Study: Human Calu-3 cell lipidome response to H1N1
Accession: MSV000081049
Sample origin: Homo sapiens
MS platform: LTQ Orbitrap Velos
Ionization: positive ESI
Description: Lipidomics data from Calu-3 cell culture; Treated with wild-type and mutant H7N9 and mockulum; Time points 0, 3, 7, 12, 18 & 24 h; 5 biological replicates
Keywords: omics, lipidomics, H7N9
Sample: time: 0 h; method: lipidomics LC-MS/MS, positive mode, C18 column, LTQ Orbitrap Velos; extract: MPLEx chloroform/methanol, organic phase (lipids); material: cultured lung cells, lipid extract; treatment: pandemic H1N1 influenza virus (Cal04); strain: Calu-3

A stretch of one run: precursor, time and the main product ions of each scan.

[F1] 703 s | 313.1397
strong (>30%): 91.053 105.032 107.048 111.043 129.053 149.021 183.099 193.098 255.886
medium (5-30%): 101.058 117.068 207.114 283.026 295.145

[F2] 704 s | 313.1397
strong (>30%): 205.000
medium (5-30%): 91.050 129.033 149.104 183.138 193.189 201.042 207.128 239.055 253.148 267.266 271.127 295.168
weak (<5%): 83.015

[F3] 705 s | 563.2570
strong (>30%): 363.101 414.396 503.380 507.239 518.500 536.406 545.214 546.210 554.347
medium (5-30%): 416.100 474.792 487.679 527.246 544.551

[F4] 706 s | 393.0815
strong (>30%): 337.006
medium (5-30%): 375.408
weak (<5%): 280.217 333.155

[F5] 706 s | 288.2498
strong (>30%): 106.085 227.197
medium (5-30%): 178.069 288.249
weak (<5%): 177.065 270.240

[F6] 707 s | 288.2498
strong (>30%): 106.072 227.248
medium (5-30%): 270.279 271.170

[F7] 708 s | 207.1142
strong (>30%): 129.068 207.114
medium (5-30%): 91.053
weak (<5%): 164.928 164.999 165.111 178.075 179.083 189.161

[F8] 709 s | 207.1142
strong (>30%): 129.105 189.155
medium (5-30%): 109.112 137.153 149.156 151.025 161.181 163.171 166.029 203.112 204.009
weak (<5%): 101.020 171.213

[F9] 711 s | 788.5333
strong (>30%): 603.624
medium (5-30%): 506.442 724.792 771.503
weak (<5%): 441.261 538.300 591.987 642.868 690.804 703.219 725.556 762.190

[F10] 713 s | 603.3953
strong (>30%): 95.084 97.100 109.100 121.100 123.115 135.115 265.249
medium (5-30%): 93.069 107.084 111.115 137.131 149.130 247.239 263.233

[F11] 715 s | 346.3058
strong (>30%): 328.197
medium (5-30%): 103.111 164.013 183.214 211.167 225.260 227.194 243.197 261.085 283.213 286.169 288.212 290.190 329.204

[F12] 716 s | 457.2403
strong (>30%): 397.049 399.382 439.112
medium (5-30%): 325.080 358.161 372.853 383.282 398.217 414.085 422.392 425.393 430.074 440.262 448.956

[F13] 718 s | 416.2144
strong (>30%): 145.047 147.110 343.124 400.978
medium (5-30%): 119.084 128.952 130.083 240.072 258.082 286.078 303.082 304.084 345.971 407.789

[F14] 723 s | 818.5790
strong (>30%): 633.697 731.568
medium (5-30%): 809.548
weak (<5%): 359.374 503.529 563.157 576.855 659.628 733.286 736.054 766.698 800.665

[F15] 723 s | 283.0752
strong (>30%): 241.065 283.075

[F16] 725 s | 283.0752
strong (>30%): 265.146
medium (5-30%): 133.040 177.128 222.965 226.983 237.267 241.051 247.141 248.180 267.138
weak (<5%): 123.046 139.094 143.096 209.085

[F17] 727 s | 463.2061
strong (>30%): 165.029 353.182 354.185 355.188 406.159
medium (5-30%): 95.863 128.951 230.128 316.058 378.060 407.094 407.159 431.942 449.700

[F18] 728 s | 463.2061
strong (>30%): 354.178 403.126 405.147 407.240 445.349 446.250 454.107
medium (5-30%): 355.261 384.976 406.218 419.093 424.927 427.048 440.809

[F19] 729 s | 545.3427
strong (>30%): 489.125 527.283 528.198
medium (5-30%): 193.117 205.099 209.091 356.294 374.197 459.924 484.515 485.239 487.223 501.027 509.260

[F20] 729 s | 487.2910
strong (>30%): 375.167
medium (5-30%): 319.105 431.132 431.229

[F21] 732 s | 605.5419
strong (>30%): 95.084 97.100 109.100 111.115 121.100 123.115 135.115 605.542
medium (5-30%): 93.069 107.084 137.131 149.130 247.238 265.249

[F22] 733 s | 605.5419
strong (>30%): 547.358
medium (5-30%): 265.319 546.472 587.235 605.540
weak (<5%): 545.159 588.299

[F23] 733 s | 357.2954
strong (>30%): 267.964 316.854
medium (5-30%): 105.032 115.037 227.922 324.980 326.849 341.012
weak (<5%): 91.053 287.004 298.845 317.858 357.293

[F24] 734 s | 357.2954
strong (>30%): 245.112 340.915
medium (5-30%): 113.045 115.085 132.971 227.154 325.240 339.219
weak (<5%): 221.206 263.051 301.062 315.068 348.763

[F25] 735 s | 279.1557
strong (>30%): 95.084 109.100 149.021 261.218
medium (5-30%): 105.032 121.099 123.115 133.100 135.115 137.131 147.115 149.130 195.136 243.207

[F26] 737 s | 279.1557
strong (>30%): 205.004
medium (5-30%): 148.980 243.289 261.248
weak (<5%): 151.131 166.986 223.119

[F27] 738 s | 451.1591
strong (>30%): 387.155 395.045 433.106
medium (5-30%): 394.127
weak (<5%): 406.203

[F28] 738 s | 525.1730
strong (>30%): 337.019 413.049 469.111 525.172
medium (5-30%): 147.115 239.043

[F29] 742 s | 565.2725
strong (>30%): 509.212
medium (5-30%): 371.058 502.101 505.167 547.267 548.269 556.668
weak (<5%): 465.981 507.172 521.173 522.018 534.401 549.081

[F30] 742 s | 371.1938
strong (>30%): 315.131
medium (5-30%): 175.013 195.033 231.075 371.190
weak (<5%): 259.069

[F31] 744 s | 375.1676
strong (>30%): 263.043 319.105 375.167

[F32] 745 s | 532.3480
strong (>30%): 375.167 431.228 487.290
medium (5-30%): 532.346
weak (<5%): 277.213 319.105

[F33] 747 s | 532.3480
strong (>30%): 487.266
medium (5-30%): 431.189 515.378

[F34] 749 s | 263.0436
strong (>30%): 245.097
medium (5-30%): 105.038 165.089 189.164 219.116
weak (<5%): 149.103 161.096 163.114 203.148 205.084 207.080 227.135

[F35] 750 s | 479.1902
strong (>30%): 181.023 369.177
medium (5-30%): 117.008 147.115 149.034 179.044 193.060 245.090 423.127 447.163 479.188
weak (<5%): 163.050 189.028 391.102

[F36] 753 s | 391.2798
strong (>30%): 113.075 148.986 279.125
medium (5-30%): 167.055 260.975 373.265

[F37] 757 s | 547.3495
strong (>30%): 487.287
medium (5-30%): 371.121 491.276 515.257 529.266 530.322
weak (<5%): 362.197 488.258 498.900

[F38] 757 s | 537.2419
strong (>30%): 149.043 281.047 282.048 299.057 300.058 345.971 369.177 416.032
medium (5-30%): 147.078 150.042 167.053 221.082 344.972 359.023

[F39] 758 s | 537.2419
strong (>30%): 479.154 520.185
medium (5-30%): 280.987 282.047 403.295 504.056 504.712 519.358
weak (<5%): 399.297 477.417 481.116 493.336

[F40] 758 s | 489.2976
strong (>30%): 376.170 377.173
medium (5-30%): 320.108 321.111 375.167 433.235
weak (<5%): 319.104 432.231

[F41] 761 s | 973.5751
strong (>30%): 375.167 431.228
medium (5-30%): 319.105 487.289

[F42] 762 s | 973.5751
strong (>30%): 375.125 431.213 487.286
medium (5-30%): 319.058

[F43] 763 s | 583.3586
strong (>30%): 482.261 525.294 566.160
medium (5-30%): 445.191 481.258 490.095 523.168 527.258 543.364 547.346 548.550 553.431 565.225 575.000

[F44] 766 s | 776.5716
strong (>30%): 591.666 758.482
medium (5-30%): 519.411 525.918 644.408 678.692 684.261 691.352 694.584 705.008 733.134 749.225 759.569 768.019

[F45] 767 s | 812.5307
strong (>30%): 207.941 605.554 627.655 714.594 725.510
medium (5-30%): 606.291 645.740 795.469
weak (<5%): 724.572 732.434 751.843

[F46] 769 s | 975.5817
strong (>30%): 375.167 376.170 377.173 431.228 432.231
medium (5-30%): 319.105 320.109 433.235 488.293

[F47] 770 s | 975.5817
strong (>30%): 375.114 376.124 431.192 432.223 487.245 488.299 489.271
medium (5-30%): 319.163 320.113 377.100 433.271
weak (<5%): 263.074 263.992 321.100

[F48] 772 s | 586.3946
strong (>30%): 487.338 525.369 526.360 568.561 569.529 586.397
medium (5-30%): 488.320 527.320 530.307 543.105 544.327 545.267 551.329 578.018

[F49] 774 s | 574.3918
strong (>30%): 115.074 375.167 431.229
medium (5-30%): 487.288 517.207 518.206 557.164
weak (<5%): 133.083 229.139 319.108 558.163

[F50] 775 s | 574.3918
strong (>30%): 487.301 557.283
medium (5-30%): 431.225 457.326 518.196 530.295 539.437 556.158 565.974 566.669 574.395
weak (<5%): 488.302 516.383 517.326

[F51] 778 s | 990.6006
strong (>30%): 528.411 531.311 661.468 787.627 846.144 874.993 892.414 905.736 945.833 950.314 972.324 973.644
medium (5-30%): 647.468 958.706

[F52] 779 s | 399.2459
strong (>30%): 98.983 101.095 124.998 143.008 199.070
medium (5-30%): 101.058 111.043 287.063 343.126
weak (<5%): 129.053 227.043 299.156

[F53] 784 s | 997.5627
strong (>30%): 509.272 510.275 511.278
weak (<5%): 431.217 531.250

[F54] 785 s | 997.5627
strong (>30%): 509.304 510.265 511.283

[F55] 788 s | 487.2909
strong (>30%): 375.167
medium (5-30%): 319.105 431.228

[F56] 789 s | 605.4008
strong (>30%): 95.084 97.100 109.100 111.115 121.100 123.115 135.115 265.249 563.217
medium (5-30%): 118.084 137.130 247.238 267.265 549.161

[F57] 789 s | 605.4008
strong (>30%): 265.210 267.251 546.412 547.340 562.431
medium (5-30%): 135.163 247.223 321.376 529.207 531.647 543.345 545.276 549.199 587.473

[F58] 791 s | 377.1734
strong (>30%): 264.046 265.049 320.108 321.111 377.173
medium (5-30%): 263.043
weak (<5%): 119.084

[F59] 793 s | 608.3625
strong (>30%): 122.080 550.212
medium (5-30%): 93.009 104.069 128.023 133.084 267.703 375.151 403.905 493.585 549.203 566.232 568.222 575.921

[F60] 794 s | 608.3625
strong (>30%): 545.333 549.446 550.331 551.290 552.370 553.077 564.365 591.217
medium (5-30%): 322.375 421.469 565.401 566.249 572.838 598.420

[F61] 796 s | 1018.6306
strong (>30%): 531.284 532.383
medium (5-30%): 929.554 931.574 974.470 983.552 995.672 1000.756 1001.792
weak (<5%): 734.503 846.432 877.706 885.991 958.518

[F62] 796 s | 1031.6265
strong (>30%): 919.367 975.429 976.429
medium (5-30%): 375.152 529.179 531.252 532.264 920.374
weak (<5%): 202.087 376.160 392.364 419.845 484.205 916.552

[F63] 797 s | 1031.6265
strong (>30%): 974.506 975.476 976.433
medium (5-30%): 523.484 529.296 531.308 763.337 919.228 956.441 1013.700 1014.871
weak (<5%): 543.261 723.375 988.620

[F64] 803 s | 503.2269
strong (>30%): 503.225
medium (5-30%): 217.096 353.183 447.163
weak (<5%): 165.029 297.121 315.133 371.194

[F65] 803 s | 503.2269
strong (>30%): 447.131
medium (5-30%): 217.034 353.247

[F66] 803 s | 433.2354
strong (>30%): 98.983 210.947
medium (5-30%): 208.950 320.915 322.911 377.173
weak (<5%): 212.944 244.994 377.086

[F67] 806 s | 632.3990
strong (>30%): 128.105 146.115
medium (5-30%): 95.084 98.985 103.118 146.909 251.790 384.730 508.262 531.261 547.227 561.219 572.187 614.164

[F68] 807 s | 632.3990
strong (>30%): 614.375
medium (5-30%): 146.078 265.309 294.305 427.124 543.301 571.790 572.533 576.221 615.316
weak (<5%): 365.195 587.436 589.286 596.655

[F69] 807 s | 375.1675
strong (>30%): 263.043 319.105 375.167

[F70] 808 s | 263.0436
strong (>30%): 245.235
medium (5-30%): 164.952 193.108 203.122 217.046 221.841 246.114

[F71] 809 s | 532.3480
strong (>30%): 375.167 376.170 432.231 488.293
medium (5-30%): 431.227
weak (<5%): 319.102 320.108 487.287

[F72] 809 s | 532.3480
strong (>30%): 488.290
medium (5-30%): 431.256 432.234 487.298
weak (<5%): 488.936

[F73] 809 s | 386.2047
strong (>30%): 159.078 215.140 313.116
medium (5-30%): 187.109 257.054
weak (<5%): 187.146

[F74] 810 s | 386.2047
strong (>30%): 369.218
medium (5-30%): 221.110 313.074
weak (<5%): 172.190

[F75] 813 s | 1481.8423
strong (>30%): 995.675 1425.942
medium (5-30%): 497.318 939.626 981.696 1013.803 1041.113 1152.399 1163.674 1213.237 1351.932 1407.665 1450.235 1481.822

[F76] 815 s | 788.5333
strong (>30%): 184.071 603.523
medium (5-30%): 131.867 162.995 230.763 243.082 295.819 375.154 515.154 567.063 692.062 693.861
weak (<5%): 343.091

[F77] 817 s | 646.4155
strong (>30%): 160.111 586.338 628.451
medium (5-30%): 142.068 329.080 439.138 447.837 495.254 516.135 550.416 587.918 610.418 629.563 637.376

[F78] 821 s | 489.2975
strong (>30%): 376.171 377.173
medium (5-30%): 320.108 321.111 375.173 432.232 433.234
weak (<5%): 319.103

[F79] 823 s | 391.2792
strong (>30%): 148.996 279.107
medium (5-30%): 71.087 113.143 166.997 260.951 335.161 373.344 374.214
weak (<5%): 331.144 355.344

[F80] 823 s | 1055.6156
strong (>30%): 547.225
medium (5-30%): 457.083 515.708 550.519 571.322 585.189 670.102 942.154

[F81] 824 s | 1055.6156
strong (>30%): 547.285 587.271
medium (5-30%): 407.058 531.347 548.053 613.351 625.428 651.265 995.761 999.784 1017.384 1024.778 1026.379 1037.727

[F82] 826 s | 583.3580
strong (>30%): 97.075 525.245 543.244
medium (5-30%): 233.155 261.844 319.083 375.147 415.185 417.387 468.533 504.317 561.247 564.104

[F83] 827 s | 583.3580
strong (>30%): 525.359
medium (5-30%): 565.278
weak (<5%): 251.090

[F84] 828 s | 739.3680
strong (>30%): 348.871 526.115 550.267 551.552 573.865 578.607 580.475 591.402 623.461 641.791 678.360 679.609 697.971 721.551

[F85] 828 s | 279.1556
strong (>30%): 149.021
medium (5-30%): 95.084
weak (<5%): 109.099 121.100 201.043 261.217

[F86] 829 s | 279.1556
strong (>30%): 205.123
medium (5-30%): 149.041 191.201 206.030 267.069 271.998

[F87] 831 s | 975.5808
strong (>30%): 375.149 376.125 431.195 432.228 487.291 488.304 489.298
medium (5-30%): 263.079 319.057 320.133 377.137 433.227
weak (<5%): 264.072

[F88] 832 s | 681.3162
strong (>30%): 195.076
medium (5-30%): 159.077 297.126 353.277 521.343 547.343 565.244 584.598 615.377 639.489 651.605 654.316 659.107 662.610

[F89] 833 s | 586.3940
strong (>30%): 487.346 526.266 545.284 569.323
medium (5-30%): 341.311 431.313 525.235 527.338 531.211 551.410 564.557 577.353 578.255
weak (<5%): 529.193

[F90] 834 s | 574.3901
strong (>30%): 487.349
medium (5-30%): 431.264 514.377 516.237 530.286 539.271 547.091 556.383 557.425
weak (<5%): 369.119 488.349 542.502 565.139 574.386

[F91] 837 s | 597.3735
strong (>30%): 417.369 532.356 541.287 553.810
medium (5-30%): 136.171 313.135 427.349 465.370 471.068 484.334 579.159 583.037
